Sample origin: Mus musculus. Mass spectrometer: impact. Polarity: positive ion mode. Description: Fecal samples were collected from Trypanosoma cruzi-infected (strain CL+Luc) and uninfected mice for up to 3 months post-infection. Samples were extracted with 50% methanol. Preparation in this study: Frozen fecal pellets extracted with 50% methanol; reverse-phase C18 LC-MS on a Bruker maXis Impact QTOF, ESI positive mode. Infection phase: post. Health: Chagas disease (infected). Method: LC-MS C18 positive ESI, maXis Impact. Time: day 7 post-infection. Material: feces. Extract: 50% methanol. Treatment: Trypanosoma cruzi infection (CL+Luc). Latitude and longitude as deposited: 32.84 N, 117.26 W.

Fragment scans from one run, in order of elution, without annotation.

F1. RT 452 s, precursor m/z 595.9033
Strong: 117.094; 175.137; 562.367; 569.379; 569.880 | Medium: 81.037; 87.048; 99.084; 103.042; 131.074; 151.079; 157.106; 157.126; 193.068; 233.176; 313.202; 361.186; 389.253; 419.227; 420.237; 477.276; 535.310; 562.875; 563.376; 570.384; 592.388; 592.889; 593.353

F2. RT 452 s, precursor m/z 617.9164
Strong: 117.095; 131.076; 175.136; 463.252; 584.383; 584.883; 591.390; 591.895 | Medium: 99.086; 103.042; 118.098; 157.110; 157.125; 165.094; 233.177; 289.130; 333.241; 347.172; 405.207; 447.298; 464.257; 521.291; 579.334; 614.402; 614.906; 615.387; 616.342; 616.383

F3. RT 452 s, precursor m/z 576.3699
Strong: 576.369 | Weak: 87.043; 99.084; 103.044; 115.079; 117.094; 131.076; 157.106; 175.136; 233.177; 259.118; 276.069; 313.198; 317.158; 357.247; 357.747; 375.197; 376.204; 433.242; 487.319; 491.295; 540.356; 540.858; 541.362; 547.369; 547.881; 573.350; 574.399

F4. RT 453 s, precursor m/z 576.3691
Strong: 576.369 | Weak: 87.049; 99.084; 103.043; 115.080; 117.095; 131.076; 157.125; 175.136; 176.139; 233.179; 253.218; 276.068; 313.199; 317.160; 357.248; 371.242; 375.203; 433.243; 491.280; 540.362; 540.858; 547.364; 547.868; 548.365; 549.323; 573.371; 574.370

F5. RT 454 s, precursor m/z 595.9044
Strong: 117.095; 131.073; 175.138; 233.181; 419.226; 562.370; 569.379; 569.879; 593.344 | Medium: 87.048; 99.085; 103.043; 147.048; 151.077; 157.124; 186.128; 205.107; 255.157; 303.143; 313.199; 361.188; 389.254; 403.359; 477.264; 535.309; 562.870; 592.396; 594.354

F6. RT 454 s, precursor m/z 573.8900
Strong: 103.042; 117.096; 131.074; 175.136; 253.217; 317.161; 375.202; 389.255; 433.243; 540.361; 547.368; 572.333 | Medium: 108.089; 115.078; 133.091; 135.121; 157.125; 186.127; 233.178; 235.208; 276.069; 447.296; 489.265; 491.285; 540.859; 547.877; 549.321; 570.379

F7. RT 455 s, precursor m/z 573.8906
Strong: 117.094; 175.139; 313.203; 375.199; 433.241; 547.367 | Medium: 81.037; 99.085; 103.043; 131.072; 147.069; 147.121; 157.124; 217.200; 226.090; 233.175; 235.209; 276.071; 299.149; 317.158; 357.253; 491.284; 540.330; 547.872; 549.326; 570.873; 571.390; 572.337

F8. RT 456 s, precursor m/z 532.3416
Strong: 496.333; 532.344 | Medium: 496.829; 497.337 | Weak: 117.093; 131.074; 137.140; 175.136; 389.258; 403.229; 487.309; 497.837; 528.993; 529.340; 530.366

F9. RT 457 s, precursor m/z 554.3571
Strong: 554.356 | Weak: 117.096; 131.075; 142.943; 175.135; 331.184; 331.215; 389.220; 389.249; 447.263; 487.323; 505.302; 507.342; 518.336; 518.843; 525.352; 525.862; 526.361; 551.355; 552.011; 552.393

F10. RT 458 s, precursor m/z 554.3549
Strong: 554.357 | Weak: 109.105; 117.059; 117.096; 142.945; 157.127; 175.138; 331.187; 371.246; 389.221; 411.360; 487.315; 518.346; 525.348; 525.857; 551.357; 552.362

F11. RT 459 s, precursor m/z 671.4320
Strong: 671.429 | Medium: 131.074; 635.419 | Weak: 95.090; 103.042; 103.079; 117.096; 133.087; 175.138; 189.115; 233.177; 255.165; 259.148; 261.226; 279.234; 288.161; 297.245; 635.919; 636.417; 636.934; 642.929; 667.904; 668.391; 669.418

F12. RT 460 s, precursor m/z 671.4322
Strong: 671.431 | Medium: 131.075; 635.417 | Weak: 59.056; 81.036; 103.078; 117.095; 133.105; 175.135; 186.125; 230.120; 233.178; 261.226; 277.225; 279.235; 371.242; 429.277; 565.322; 635.925; 636.432; 636.917; 638.423; 642.433; 643.427; 667.917; 668.400; 669.369; 669.452

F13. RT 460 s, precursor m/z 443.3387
Strong: 443.338 | Medium: 95.090; 135.121 | Weak: 105.073; 107.090; 109.106; 119.090; 121.104; 123.121; 147.121; 149.136; 151.078; 159.122; 161.136; 163.152; 165.094; 166.099; 173.137; 175.150; 189.169; 191.182; 201.167; 203.183; 215.181; 217.199; 233.192; 423.364; 441.372

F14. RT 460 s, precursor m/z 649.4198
Strong: 649.419 | Medium: 131.075 | Weak: 59.055; 103.043; 103.077; 108.091; 115.081; 117.096; 132.077; 157.124; 233.176; 277.223; 279.237; 327.180; 335.261; 336.265; 347.171; 469.367; 470.370; 471.378; 613.406; 613.904; 614.409; 620.413; 637.384; 646.384; 646.460; 647.411

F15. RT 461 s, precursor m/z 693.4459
Strong: 693.443 | Weak: 81.036; 99.086; 103.045; 117.096; 118.098; 131.074; 133.090; 175.138; 180.093; 193.120; 233.180; 291.220; 319.143; 371.245; 377.186; 378.184; 435.232; 493.268; 505.331; 657.431; 657.940; 658.433; 664.450; 690.410; 690.449; 691.438; 691.466

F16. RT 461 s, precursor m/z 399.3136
Strong: 399.311 | Medium: 337.208 | Weak: 119.090; 121.107; 131.089; 135.121; 137.063; 145.108; 147.119; 149.136; 159.120; 163.156; 175.152; 188.112; 189.167; 203.183; 215.181; 228.147; 257.231; 319.203; 373.202; 397.228; 397.315

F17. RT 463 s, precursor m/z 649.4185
Strong: 649.417 | Medium: 335.259 | Weak: 87.050; 99.085; 103.043; 117.095; 131.075; 157.111; 175.137; 186.128; 233.180; 313.203; 336.260; 347.172; 371.243; 405.211; 463.260; 505.338; 545.366; 579.334; 613.412; 613.910; 614.416; 620.413; 620.919; 637.384; 646.471; 647.455

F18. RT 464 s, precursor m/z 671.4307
Strong: 671.431 | Weak: 59.056; 87.050; 99.085; 115.079; 117.095; 131.075; 133.089; 157.108; 158.078; 175.137; 176.139; 233.177; 255.158; 313.200; 331.211; 389.249; 391.201; 429.279; 447.291; 449.238; 507.275; 623.363; 635.398; 635.915; 642.430; 642.932; 669.386

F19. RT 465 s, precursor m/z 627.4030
Strong: 627.403 | Weak: 99.084; 103.042; 108.091; 117.095; 131.073; 147.068; 157.107; 157.127; 175.137; 233.178; 255.154; 303.142; 313.202; 331.206; 361.185; 371.242; 389.252; 419.229; 447.287; 477.271; 535.311; 591.390; 591.894; 593.354; 598.397; 598.903; 625.375

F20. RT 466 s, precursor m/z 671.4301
Strong: 671.430 | Weak: 87.050; 99.077; 103.041; 108.093; 117.095; 131.075; 157.109; 158.080; 175.136; 186.127; 233.180; 255.159; 313.203; 314.199; 333.152; 389.253; 391.193; 449.243; 507.281; 565.322; 623.356; 635.408; 635.906; 636.420; 642.429; 642.929; 669.406

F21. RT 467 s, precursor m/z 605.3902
Strong: 605.389 | Medium: 165.094 | Weak: 97.104; 99.084; 103.043; 117.095; 137.108; 157.105; 157.127; 166.098; 175.137; 186.127; 233.177; 313.199; 317.163; 375.203; 389.251; 429.284; 431.391; 433.243; 471.345; 491.285; 549.327; 576.389; 576.886; 577.392; 602.386; 603.397

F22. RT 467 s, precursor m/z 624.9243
Strong: 117.095; 175.136; 419.226; 477.268; 598.398; 621.410; 622.033 | Medium: 81.035; 99.086; 103.043; 108.091; 115.081; 131.075; 157.122; 165.095; 186.128; 233.178; 303.143; 313.198; 361.184; 389.256; 478.271; 535.310; 591.895; 593.351; 598.901; 621.915; 623.374

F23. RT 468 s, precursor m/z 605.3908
Strong: 605.390 | Medium: 165.095 | Weak: 99.086; 103.042; 115.081; 117.094; 149.135; 157.125; 166.097; 175.137; 233.178; 313.198; 331.211; 371.242; 375.201; 389.254; 431.389; 433.246; 447.291; 487.324; 491.285; 549.328; 563.383; 569.379; 576.384; 576.886; 602.388; 603.414

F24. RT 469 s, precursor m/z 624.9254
Strong: 117.096; 165.096; 175.136; 361.187; 598.910; 621.418; 622.030 | Medium: 87.049; 115.078; 131.074; 147.070; 205.109; 233.179; 255.161; 303.141; 313.200; 389.254; 419.231; 447.284; 477.266; 535.310; 540.007; 591.401; 593.353; 598.396; 621.914; 622.416; 623.416

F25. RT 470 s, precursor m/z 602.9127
Strong: 117.097; 165.095 | Medium: 87.049; 99.084; 103.044; 115.079; 175.136; 233.180; 291.229; 317.160; 375.199; 389.253; 433.246; 492.286; 542.687; 543.021; 547.358; 549.326; 569.377; 576.392; 576.887; 599.402; 600.412; 601.389 | Weak: 161.087; 376.215; 447.294; 491.285

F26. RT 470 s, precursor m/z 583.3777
Strong: 583.376 | Weak: 87.047; 99.081; 117.095; 142.942; 157.127; 175.138; 389.215; 389.250; 447.259; 447.298; 470.281; 505.299; 505.333; 528.361; 554.375; 554.883; 563.336; 581.352

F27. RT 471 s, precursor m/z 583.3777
Strong: 583.377 | Weak: 99.085; 109.105; 117.062; 117.095; 121.105; 131.073; 142.939; 174.095; 175.136; 233.180; 313.204; 331.172; 331.213; 371.242; 389.222; 389.252; 447.287; 448.273; 505.298; 528.013; 528.338; 547.867; 554.374; 554.872; 555.375; 563.339; 581.397

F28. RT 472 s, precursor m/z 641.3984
Strong: 641.402 | Medium: 131.074; 605.392; 605.890; 638.393 | Weak: 103.044; 103.077; 117.095; 149.100; 165.096; 175.142; 327.182; 331.228; 463.252; 465.372; 576.363; 606.398; 606.895; 637.371; 638.888; 639.393

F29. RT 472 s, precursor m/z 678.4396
Strong: 678.437 | Medium: 131.074; 642.422 | Weak: 99.085; 103.081; 115.079; 117.094; 118.099; 132.078; 157.108; 175.137; 186.128; 189.115; 233.178; 243.149; 313.200; 327.177; 385.223; 463.264; 620.740; 642.930; 643.437; 649.430; 649.941; 674.907; 675.419; 675.464; 676.434

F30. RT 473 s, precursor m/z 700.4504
Strong: 700.450 | Weak: 81.038; 103.044; 108.089; 115.080; 117.094; 131.073; 133.091; 157.105; 157.125; 175.135; 186.129; 229.161; 233.178; 255.159; 313.205; 333.154; 371.242; 389.250; 391.200; 565.318; 623.368; 664.430; 664.938; 671.452; 671.948; 681.425; 697.414

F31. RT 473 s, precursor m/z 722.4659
Strong: 722.465 | Weak: 81.037; 87.048; 103.043; 115.080; 117.095; 131.073; 151.073; 175.137; 180.090; 186.127; 233.177; 313.203; 319.138; 331.209; 377.183; 389.255; 435.221; 447.295; 493.266; 551.312; 609.349; 667.387; 686.461; 686.950; 693.468; 719.506; 720.497

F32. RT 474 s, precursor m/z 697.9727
Strong: 117.095; 131.074; 175.135; 233.179; 694.452 | Medium: 87.048; 99.085; 103.045; 115.080; 147.067; 157.106; 157.127; 186.127; 313.197; 333.157; 389.254; 447.292; 449.240; 565.317; 623.367; 664.436; 664.944; 671.453; 671.954; 681.401; 694.968; 695.458; 696.432

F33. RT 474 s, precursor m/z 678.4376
Strong: 678.438 | Weak: 87.049; 103.042; 103.079; 108.090; 117.096; 131.073; 133.089; 157.127; 175.137; 186.125; 191.093; 233.176; 291.219; 313.201; 389.256; 405.215; 463.254; 521.296; 579.343; 637.383; 642.422; 642.933; 643.431; 649.440; 649.939; 674.904; 675.430

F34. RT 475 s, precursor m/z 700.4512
Strong: 700.450 | Weak: 87.050; 99.084; 103.043; 115.078; 117.095; 131.073; 157.106; 157.125; 175.137; 186.128; 233.180; 235.125; 255.160; 313.204; 333.150; 371.244; 389.254; 391.194; 447.296; 449.233; 507.279; 565.325; 623.368; 664.449; 671.451; 671.947; 681.405

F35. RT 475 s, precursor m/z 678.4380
Strong: 678.438 | Weak: 87.049; 99.086; 103.041; 117.094; 131.075; 157.107; 157.126; 175.136; 233.178; 313.202; 347.167; 371.246; 389.253; 429.281; 447.298; 463.253; 505.337; 521.292; 579.343; 580.348; 637.376; 642.425; 642.925; 649.440; 649.933; 675.428; 676.419

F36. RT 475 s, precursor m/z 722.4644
Strong: 722.464 | Weak: 99.085; 115.080; 117.095; 118.099; 151.071; 157.106; 157.128; 175.137; 177.119; 180.092; 186.126; 233.178; 319.141; 331.213; 371.244; 377.179; 389.255; 435.222; 447.294; 493.264; 551.303; 609.350; 667.379; 686.452; 693.461; 693.961; 719.506

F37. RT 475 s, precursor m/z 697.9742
Strong: 117.094; 175.138; 694.461 | Medium: 81.035; 99.084; 103.042; 115.078; 131.074; 133.090; 157.127; 158.079; 186.127; 233.178; 291.217; 313.197; 333.159; 391.198; 447.296; 449.236; 507.281; 565.325; 623.363; 671.441; 671.961; 672.446; 681.399; 694.960; 695.466

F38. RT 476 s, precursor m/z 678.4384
Strong: 678.438 | Weak: 81.036; 87.048; 103.042; 108.090; 117.095; 131.073; 157.109; 157.126; 163.097; 175.137; 186.128; 233.180; 255.157; 313.201; 331.210; 347.169; 389.251; 405.208; 447.292; 463.249; 521.294; 579.337; 637.377; 638.378; 642.423; 649.433; 649.932

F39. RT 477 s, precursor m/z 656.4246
Strong: 656.425 | Weak: 81.035; 99.084; 103.043; 108.090; 117.095; 157.113; 175.136; 233.179; 313.203; 331.208; 361.185; 371.241; 389.258; 419.227; 429.281; 447.297; 477.263; 535.307; 593.353; 596.392; 620.918; 621.421; 627.424; 627.920; 628.425; 651.397; 653.399

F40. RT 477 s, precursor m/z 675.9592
Strong: 103.043; 117.094; 157.109; 175.136; 233.178; 389.252; 637.373; 649.437; 672.453; 672.952 | Medium: 87.048; 99.083; 108.091; 131.076; 157.126; 186.128; 289.127; 313.203; 347.168; 371.247; 405.215; 447.293; 463.255; 505.342; 521.291; 579.336; 642.440; 649.937

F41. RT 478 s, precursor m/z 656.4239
Strong: 656.424 | Weak: 87.048; 99.085; 103.043; 117.095; 131.074; 147.070; 157.109; 175.138; 186.129; 233.180; 303.152; 313.200; 331.211; 361.186; 371.243; 389.252; 419.226; 447.293; 477.268; 535.310; 593.353; 620.410; 627.420; 627.925; 628.419; 651.394; 653.397

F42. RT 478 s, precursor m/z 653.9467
Strong: 117.095; 175.137; 477.267; 593.354 | Medium: 87.048; 99.084; 103.042; 115.077; 131.074; 157.106; 186.129; 233.177; 255.158; 291.219; 313.199; 331.212; 361.188; 371.246; 389.253; 419.231; 535.314; 620.410; 627.423; 627.922; 628.425; 650.433; 650.935; 651.400

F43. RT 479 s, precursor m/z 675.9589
Strong: 117.095; 175.136; 672.447; 672.948 | Medium: 87.049; 99.084; 103.044; 115.079; 157.126; 163.101; 186.129; 233.178; 249.137; 289.131; 313.200; 347.169; 389.247; 405.211; 463.252; 521.301; 579.337; 637.370; 642.432; 649.439; 649.935; 671.946; 673.460; 674.405

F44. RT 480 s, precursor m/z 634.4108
Strong: 634.410 | Weak: 99.083; 103.043; 117.093; 131.075; 157.106; 157.126; 161.087; 175.135; 199.024; 233.178; 255.158; 313.202; 331.209; 337.237; 371.242; 375.198; 389.244; 433.242; 491.283; 549.324; 598.894; 605.413; 605.907; 606.410; 607.363; 631.413; 632.417

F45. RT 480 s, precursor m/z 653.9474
Strong: 117.095; 157.126; 175.135; 233.180; 535.310; 627.424; 650.434; 650.937; 651.394 | Medium: 87.049; 103.043; 131.074; 147.069; 157.107; 186.129; 255.161; 303.143; 313.203; 361.185; 371.240; 389.256; 419.221; 447.293; 477.267; 505.341; 593.351; 627.924; 652.396

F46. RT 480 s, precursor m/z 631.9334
Strong: 103.044; 108.090; 117.095; 175.134; 375.200; 605.408; 605.909; 628.433 | Medium: 87.049; 99.086; 137.110; 161.085; 199.025; 233.180; 255.161; 313.207; 331.209; 389.254; 433.244; 447.297; 491.282; 549.326; 598.401; 607.376; 608.369; 628.936; 629.459; 630.381

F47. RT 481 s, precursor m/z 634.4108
Strong: 634.411 | Weak: 87.048; 99.085; 103.043; 117.095; 157.108; 157.124; 161.085; 175.138; 199.021; 233.176; 255.160; 313.206; 331.211; 375.204; 389.260; 433.238; 487.319; 491.283; 549.329; 576.704; 598.407; 605.406; 606.413; 607.374; 608.370; 631.411; 632.439

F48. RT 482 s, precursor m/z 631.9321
Strong: 103.043; 117.092; 157.124; 175.136; 233.176; 433.246; 491.278; 605.405; 628.418; 628.922 | Medium: 81.036; 87.049; 99.083; 131.073; 199.025; 255.160; 375.198; 389.260; 447.296; 549.327; 576.708; 598.400; 598.903; 605.896; 607.371; 629.391; 629.428; 630.374

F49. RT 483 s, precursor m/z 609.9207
Strong: 117.095; 131.075; 165.096; 175.138; 233.177; 371.243; 389.214; 389.252; 505.291; 563.342; 583.393; 583.903; 606.722; 606.897; 607.059; 607.386; 608.051 | Medium: 115.079; 175.103; 273.170; 331.177; 447.259; 552.370; 583.319; 606.439

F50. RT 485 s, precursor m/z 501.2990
Strong: 499.342; 501.299 | Weak: 177.095; 197.085; 481.329; 498.327; 498.373; 499.237; 499.284

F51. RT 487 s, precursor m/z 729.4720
Strong: 729.473 | Weak: 87.049; 99.085; 103.043; 115.080; 117.095; 131.073; 157.107; 157.125; 158.078; 175.136; 176.139; 186.128; 215.149; 233.177; 313.199; 331.215; 389.256; 391.196; 447.294; 449.234; 507.283; 565.323; 623.363; 681.409; 682.404; 700.466; 700.973
